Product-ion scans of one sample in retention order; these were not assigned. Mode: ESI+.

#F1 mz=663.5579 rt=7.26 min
m/z (Th)   int
=====================
95.077     4
147.121    5
181.189    4
198.217    4
252.171    4
255.140    5
256.061    6
316.316    4
317.213    4
348.222    4
371.169    5
383.146    15
406.265    4
407.309    5
439.202    10
461.069    5
495.268    10
496.257    4
497.388    8
551.332    23
552.331    7
592.489    4
603.346    4
607.378    8
609.392    7
646.617    4
661.514    5
663.552    100

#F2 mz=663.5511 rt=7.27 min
m/z (Th)   int
=====================
123.041    3
147.072    4
157.086    3
203.091    3
309.279    8
322.281    3
327.081    4
337.092    5
338.099    5
365.146    3
371.250    3
439.197    6
443.238    4
495.267    15
495.336    4
496.266    4
551.330    10
552.330    4
607.385    14
608.396    7
609.463    3
643.583    6
647.668    3
660.503    4
661.220    3
661.447    4
661.486    4
663.555    100

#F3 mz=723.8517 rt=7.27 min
m/z (Th)   int
=====================
99.077     20
175.134    35
233.174    25
239.152    17
247.835    18
360.251    23
365.128    16
401.284    19
415.249    20
437.209    17
439.202    24
476.869    26
495.264    32
496.814    16
505.331    21
551.329    47
552.339    24
555.381    17
607.392    39
608.387    16
641.939    19
663.447    100
664.458    56
685.478    17
713.315    19
720.360    19
721.447    16
721.597    21

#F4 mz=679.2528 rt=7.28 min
m/z (Th)   int
=====================
283.260    5
286.283    3
337.104    44
338.107    7
339.114    3
365.096    6
365.136    100
366.139    19
677.474    5

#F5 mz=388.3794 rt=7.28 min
m/z (Th)   int
=====================
83.083     8
91.051     9
101.055    12
123.115    6
124.035    8
147.947    5
148.118    7
149.021    9
178.870    5
178.982    5
208.118    5
223.070    6
248.979    6
259.170    5
271.184    5
281.180    5
296.262    10
296.330    100
297.341    10
326.280    8
343.951    5
352.206    5
352.243    5
352.361    7
371.975    5
372.203    8
386.259    5
386.322    6

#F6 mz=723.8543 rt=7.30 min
m/z (Th)   int
=====================
99.076     20
108.085    13
233.175    15
253.146    10
255.220    14
290.155    9
302.715    10
307.101    10
313.204    10
313.801    10
337.107    15
363.910    11
383.264    10
465.375    10
467.809    11
472.288    12
476.824    13
495.265    36
496.354    12
551.343    43
607.379    25
608.394    17
622.433    10
663.452    100
664.455    27
679.468    14
721.348    11
721.547    11

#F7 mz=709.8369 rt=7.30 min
m/z (Th)   int
=====================
108.083    12
117.080    18
137.102    17
157.098    7
166.122    7
175.132    21
186.122    10
204.155    16
215.148    29
233.175    17
235.163    6
235.976    6
262.193    6
279.207    8
291.201    7
299.214    7
365.136    100
366.149    21
389.249    11
447.304    13
505.332    7
513.354    6
522.311    7
563.389    10
621.425    7
679.467    8
707.481    18
707.577    40

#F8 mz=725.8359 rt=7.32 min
m/z (Th)   int
=====================
87.039     8
91.073     6
99.072     6
101.090    8
115.075    6
175.132    15
233.175    6
251.808    7
286.851    7
291.212    7
318.206    6
325.229    6
380.235    7
439.202    16
495.265    12
551.329    15
553.346    7
554.871    7
599.314    6
607.395    6
608.397    6
663.445    28
664.455    18
685.436    8
711.587    7
723.847    6
724.171    11
725.834    100

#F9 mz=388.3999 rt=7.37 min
m/z (Th)   int
=====================
83.046     1
91.051     10
169.989    1
183.094    1
234.132    1
296.332    28
297.337    5
386.777    1
388.395    100

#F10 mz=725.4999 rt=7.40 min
m/z (Th)   int
=====================
87.041     5
115.073    5
157.121    4
175.124    5
196.993    5
213.121    6
231.157    6
251.059    4
327.084    5
363.910    4
380.750    7
395.221    6
415.104    6
439.299    4
466.680    4
497.354    5
509.783    5
598.377    5
606.700    4
647.230    5
659.322    5
663.448    8
664.466    7
679.449    4
685.422    7
723.511    7
723.854    4
725.497    100

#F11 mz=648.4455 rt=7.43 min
m/z (Th)   int
=====================
87.039     3
124.115    4
126.004    3
232.112    4
263.238    4
295.155    4
327.280    4
331.736    4
337.105    100
338.105    17
351.250    3
351.725    3
369.235    5
372.304    4
439.272    6
484.931    3
506.337    5
558.261    4
574.391    3
588.556    5
630.299    4
648.441    59

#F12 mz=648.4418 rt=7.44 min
m/z (Th)   int
=====================
101.093    4
133.024    3
137.101    4
203.090    5
237.019    4
273.191    3
283.194    4
302.203    4
328.190    4
336.219    3
337.106    100
338.107    13
339.108    6
363.913    4
395.372    4
408.278    4
409.256    4
438.290    5
525.339    4
541.339    3
549.051    4
563.377    3
583.902    3
585.562    5
590.200    5
645.614    4
646.537    5
648.440    43

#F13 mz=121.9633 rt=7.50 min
m/z (Th)   int
=====================
103.949    2
121.963    100

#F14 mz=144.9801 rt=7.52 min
m/z (Th)   int
=====================
121.963    100
123.962    4
131.959    17
144.980    35

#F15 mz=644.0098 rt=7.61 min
m/z (Th)   int
=====================
84.955     6
106.037    6
285.064    8
294.803    7
302.988    6
307.821    6
314.903    6
367.941    6
381.282    7
398.144    7
405.019    6
417.669    6
435.086    6
470.000    6
473.788    6
479.980    6
488.161    8
496.275    6
510.148    10
521.670    6
527.783    11
546.687    8
547.768    7
551.420    8
567.773    9
575.681    6
588.321    6
644.014    100

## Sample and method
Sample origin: Homo sapiens
Acquired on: maXis
Sample: material: skin; clinical group: healthy
Data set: DrugMetabolism
Accession: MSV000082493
